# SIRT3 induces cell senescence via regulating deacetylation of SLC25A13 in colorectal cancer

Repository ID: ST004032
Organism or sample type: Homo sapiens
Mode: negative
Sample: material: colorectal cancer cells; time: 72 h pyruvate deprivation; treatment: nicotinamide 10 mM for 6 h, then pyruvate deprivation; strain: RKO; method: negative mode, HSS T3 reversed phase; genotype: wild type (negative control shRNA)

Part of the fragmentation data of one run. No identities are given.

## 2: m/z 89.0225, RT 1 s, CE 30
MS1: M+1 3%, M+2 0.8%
59.0121 ... 1
60.9914 ... 24
71.0120 ... 3
87.0067 ... 1
89.0225 ... 100

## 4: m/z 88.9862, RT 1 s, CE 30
59.0121 ... 5
60.9913 ... 100
71.0120 ... 10
87.0070 ... 9
88.9862 ... 58

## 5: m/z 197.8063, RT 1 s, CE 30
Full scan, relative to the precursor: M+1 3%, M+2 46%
61.9866 ... 3
103.9183 ... 5
141.9107 ... 5
153.8981 ... 4
160.8403 ... 32
162.8373 ... 84
197.8064 ... 100

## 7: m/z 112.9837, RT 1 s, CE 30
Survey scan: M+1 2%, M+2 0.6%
68.9939 ... 100
69.0328 ... 14
85.0276 ... 5
112.9834 ... 3

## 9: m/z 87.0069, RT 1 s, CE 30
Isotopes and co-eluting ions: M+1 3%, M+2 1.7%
53.7442 ... 2
55.6889 ... 2
58.8338 ... 2
59.0122 ... 2
87.0069 ... 100

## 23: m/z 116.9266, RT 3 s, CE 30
59.0120 ... 1
73.0277 ... 34
74.0231 ... 1
99.0068 ... 3
99.9239 ... 15
100.9241 ... 2
116.9267 ... 100

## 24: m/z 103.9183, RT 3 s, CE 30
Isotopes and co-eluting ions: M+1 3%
59.0120 ... 3
70.0118 ... 1
72.9912 ... 7
75.0069 ... 7
87.9235 ... 4
103.9183 ... 100

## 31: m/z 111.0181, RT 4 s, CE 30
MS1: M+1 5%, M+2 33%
67.0171 ... 1
67.0284 ... 1
68.0122 ... 1
68.0235 ... 2
70.0280 ... 1
79.9307 ... 1
83.0121 ... 1
111.0181 ... 100

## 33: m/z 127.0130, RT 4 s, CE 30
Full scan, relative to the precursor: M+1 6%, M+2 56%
74.9898 ... 3
82.0279 ... 23
83.0119 ... 5
83.0482 ... 5
84.0435 ... 4
127.0129 ... 100

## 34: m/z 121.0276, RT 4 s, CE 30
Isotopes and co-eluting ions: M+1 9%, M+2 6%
66.0330 ... 2
94.0279 ... 22
108.0199 ... 1
121.0276 ... 100

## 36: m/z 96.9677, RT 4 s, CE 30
78.9572 ... 100
79.9554 ... 3
96.9675 ... 19

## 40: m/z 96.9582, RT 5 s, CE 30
78.9572 ... 100
96.9582 ... 84

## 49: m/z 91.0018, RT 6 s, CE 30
62.9955 ... 77
65.0129 ... 100

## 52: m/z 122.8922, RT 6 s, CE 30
67.0283 ... 4
82.0281 ... 3
87.9234 ... 41
94.0280 ... 23
95.0120 ... 100
96.0152 ... 5
96.0434 ... 5
105.9339 ... 13
122.8922 ... 91

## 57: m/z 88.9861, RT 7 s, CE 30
59.0121 ... 5
60.9913 ... 100
71.0119 ... 13
87.0068 ... 10
88.9862 ... 57

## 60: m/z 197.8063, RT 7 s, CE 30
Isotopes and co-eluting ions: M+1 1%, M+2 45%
61.9866 ... 13
103.9183 ... 18
122.8922 ... 4
123.9001 ... 7
141.9107 ... 18
153.8981 ... 15
160.8403 ... 33
162.8373 ... 87
169.9056 ... 3
197.8064 ... 100

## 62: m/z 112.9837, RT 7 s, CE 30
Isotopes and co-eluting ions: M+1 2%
68.9939 ... 100
69.0328 ... 14
85.0277 ... 11
112.9836 ... 6

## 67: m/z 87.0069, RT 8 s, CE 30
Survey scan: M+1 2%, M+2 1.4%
51.4607 ... 2
53.6162 ... 2
59.0119 ... 4
64.0444 ... 2
66.6337 ... 2
66.8058 ... 2
69.1047 ... 5
69.1083 ... 5
80.7494 ... 2
87.0069 ... 100

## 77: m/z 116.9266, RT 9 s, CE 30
59.0119 ... 1
73.0277 ... 45
74.0228 ... 2
99.0070 ... 4
99.9240 ... 14
100.9239 ... 1
116.9267 ... 100

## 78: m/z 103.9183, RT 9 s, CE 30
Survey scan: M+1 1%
59.0121 ... 3
72.9913 ... 7
75.0070 ... 6
87.9233 ... 3
103.9183 ... 100

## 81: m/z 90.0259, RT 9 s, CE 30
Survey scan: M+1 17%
60.9912 ... 10
61.9946 ... 11
75.0181 ... 2
90.0259 ... 100

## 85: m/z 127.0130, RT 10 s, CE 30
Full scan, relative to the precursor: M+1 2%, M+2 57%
82.0279 ... 27
83.0117 ... 5
83.0164 ... 4
83.0483 ... 4
84.0435 ... 7
127.0130 ... 100

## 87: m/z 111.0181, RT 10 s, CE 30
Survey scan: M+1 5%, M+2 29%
55.0171 ... 1
67.0171 ... 2
67.0284 ... 1
68.0123 ... 2
83.0120 ... 2
111.0181 ... 100

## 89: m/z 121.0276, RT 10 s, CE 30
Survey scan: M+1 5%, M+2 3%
66.0330 ... 1
94.0279 ... 22
108.0197 ... 1
121.0276 ... 100

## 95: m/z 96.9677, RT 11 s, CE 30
78.9572 ... 100
96.9675 ... 18

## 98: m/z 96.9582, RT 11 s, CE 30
78.9572 ... 100
96.9582 ... 75

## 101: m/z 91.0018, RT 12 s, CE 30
60.8995 ... 23
60.9913 ... 35
61.0413 ... 24
62.9955 ... 100
65.0126 ... 52

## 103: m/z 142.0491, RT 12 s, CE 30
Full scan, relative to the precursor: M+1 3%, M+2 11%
99.0432 ... 27
114.0538 ... 6
142.0491 ... 100

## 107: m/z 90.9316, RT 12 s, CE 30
59.9377 ... 1
62.9956 ... 1
90.9317 ... 100

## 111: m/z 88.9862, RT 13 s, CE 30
60.9913 ... 100
71.0120 ... 8
87.0067 ... 4
88.9861 ... 66

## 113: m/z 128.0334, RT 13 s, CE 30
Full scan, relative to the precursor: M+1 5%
82.0280 ... 3
83.0121 ... 1
85.0277 ... 11
101.0226 ... 5
128.0334 ... 100

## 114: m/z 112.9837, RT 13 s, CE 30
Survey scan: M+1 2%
68.9939 ... 100
69.0327 ... 18
85.0275 ... 9
112.9837 ... 6

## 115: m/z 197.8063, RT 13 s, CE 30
61.9866 ... 20
103.9183 ... 33
122.8925 ... 12
123.9001 ... 10
141.9107 ... 30
153.8983 ... 20
154.9038 ... 5
160.8403 ... 32
162.8374 ... 88
169.9056 ... 6
197.8064 ... 100

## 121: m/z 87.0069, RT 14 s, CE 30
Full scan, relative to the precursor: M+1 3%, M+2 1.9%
50.9400 ... 2
59.0118 ... 2
59.9833 ... 2
69.0295 ... 11
87.0069 ... 100

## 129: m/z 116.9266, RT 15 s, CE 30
59.0119 ... 1
72.0071 ... 1
73.0277 ... 31
74.0228 ... 1
74.0309 ... 1
99.0069 ... 3
99.9239 ... 13
100.9240 ... 1
116.9266 ... 100

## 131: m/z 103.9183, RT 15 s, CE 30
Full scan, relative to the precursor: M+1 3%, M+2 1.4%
59.0120 ... 3
72.9913 ... 8
75.0068 ... 7
87.9232 ... 4
103.9183 ... 100

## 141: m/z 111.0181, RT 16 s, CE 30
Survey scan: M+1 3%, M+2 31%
67.0170 ... 2
67.0283 ... 1
68.0123 ... 2
83.0487 ... 1
84.0437 ... 1
111.0181 ... 100

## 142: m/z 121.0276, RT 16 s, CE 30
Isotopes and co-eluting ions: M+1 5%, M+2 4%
66.0330 ... 1
94.0280 ... 19
108.0197 ... 1
121.0276 ... 100

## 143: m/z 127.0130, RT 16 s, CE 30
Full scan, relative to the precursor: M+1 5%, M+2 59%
82.0280 ... 18
84.0438 ... 7
85.0279 ... 5
86.0232 ... 4
127.0130 ... 100

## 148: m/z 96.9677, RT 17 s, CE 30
78.9572 ... 100
96.9676 ... 18

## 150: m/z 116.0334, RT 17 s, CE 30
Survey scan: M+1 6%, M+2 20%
59.0119 ... 4
68.9166 ... 4
72.0436 ... 3
73.0277 ... 100
74.0229 ... 5
88.0383 ... 3
98.0229 ... 3
99.0069 ... 8
99.9239 ... 37
116.0333 ... 11

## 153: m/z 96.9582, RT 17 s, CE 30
78.9572 ... 100
96.9582 ... 72

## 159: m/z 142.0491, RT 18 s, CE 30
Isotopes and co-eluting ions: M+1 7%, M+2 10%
71.0483 ... 6
82.9067 ... 4
99.0430 ... 18
142.0491 ... 100

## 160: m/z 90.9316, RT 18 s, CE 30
65.0128 ... 1
83.9066 ... 1
90.9317 ... 100

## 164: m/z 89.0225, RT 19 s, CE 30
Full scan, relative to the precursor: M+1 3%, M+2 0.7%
59.0121 ... 1
60.9913 ... 25
71.0119 ... 3
87.0070 ... 1
89.0225 ... 100

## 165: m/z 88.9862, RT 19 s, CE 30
60.9913 ... 100
71.0120 ... 3
87.0068 ... 7
88.9861 ... 57

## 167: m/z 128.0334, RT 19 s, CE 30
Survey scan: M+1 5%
82.0279 ... 2
84.0439 ... 1
85.0276 ... 12
101.0226 ... 4
128.0334 ... 100

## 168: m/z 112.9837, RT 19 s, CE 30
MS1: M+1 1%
68.9939 ... 100
69.0327 ... 17
85.0276 ... 11
112.9838 ... 5

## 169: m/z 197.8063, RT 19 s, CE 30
61.9866 ... 25
68.9263 ... 4
103.9183 ... 43
122.8923 ... 12
123.9001 ... 12
141.9107 ... 36
153.8982 ... 19
154.9039 ... 5
160.8403 ... 36
162.8373 ... 96
169.9057 ... 9
197.8063 ... 100

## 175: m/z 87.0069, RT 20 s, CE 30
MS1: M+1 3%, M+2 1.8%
52.9791 ... 2
59.0120 ... 3
62.9062 ... 2
69.0291 ... 9
87.0069 ... 100

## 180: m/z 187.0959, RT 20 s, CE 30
61.9866 ... 28
78.9571 ... 4
87.9234 ... 5
97.0639 ... 5
99.9239 ... 16
115.9188 ... 11
116.9267 ... 6
122.8924 ... 27
125.0953 ... 97
125.8713 ... 21
126.0984 ... 5
141.8663 ... 100
142.8960 ... 4
143.8820 ... 4
143.8975 ... 5
143.9367 ... 4
157.8615 ... 11
158.8909 ... 4
159.8771 ... 63
169.0854 ... 5
187.0959 ... 73
